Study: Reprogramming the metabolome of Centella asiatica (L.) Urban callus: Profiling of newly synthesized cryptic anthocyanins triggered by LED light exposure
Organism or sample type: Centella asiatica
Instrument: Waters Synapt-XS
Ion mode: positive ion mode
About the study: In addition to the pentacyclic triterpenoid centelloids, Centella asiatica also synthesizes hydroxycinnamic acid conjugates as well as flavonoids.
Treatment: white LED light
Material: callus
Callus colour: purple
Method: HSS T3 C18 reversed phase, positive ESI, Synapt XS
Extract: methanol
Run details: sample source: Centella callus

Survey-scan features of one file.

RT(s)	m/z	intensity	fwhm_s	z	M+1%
1084	248.196	2.2e2	2	-	-
1084	280.124	2.1e2	2	-	-
1085	229.160	2.4e2	3	-	-
1085	280.120	2.5e2	2	-	-
1086	158.111	2.0e2	19	-	-
1086	174.144	2.3e2	14	-	-
1086	496.922	1.8e2	2	-	-
1087	224.005	2.1e2	1	-	-
1087	191.009	2.0e2	3	-	-
1087	171.165	5.3e2	9	-	-
1087	496.906	3.4e2	4	-	-
1087	553.867	1.8e2	1	-	-
1087	279.184	3.1e2	2	-	-
1088	281.954	4.5e2	1	-	-
1088	360.942	2.5e2	3	-	-
1088	303.942	1.8e2	2	-	-
1088	416.936	3.3e2	3	-	-
1088	322.984	2.5e2	1	-	-
1088	521.878	2.1e2	1	-	-
1088	299.973	1.9e2	1	-	-
1088	387.975	1.8e2	2	-	-
1088	298.983	1.8e2	1	-	-
1088	187.143	3.4e2	8	-	-
1088	354.313	2.4e2	1	-	-
1089	199.198	2.3e2	7	-	-
1090	224.008	2.4e2	6	-	-
1090	354.322	2.4e2	3	-	-
1090	264.977	2.7e2	2	-	-
1091	171.164	4.0e2	9	-	-
1091	191.011	2.4e2	4	-	-
1092	264.980	2.7e2	2	-	-
1092	187.145	2.6e2	3	-	-
1093	187.141	3.9e2	5	-	-
1093	354.316	3.1e2	12	-	-
1094	223.950	1.9e2	2	-	-
1094	280.122	2.7e2	11	-	-
1095	354.310	3.0e2	4	-	-
1095	224.006	1.8e2	4	-	-
1095	158.015	2.7e2	3	-	-
1098	199.045	2.7e2	3	-	-
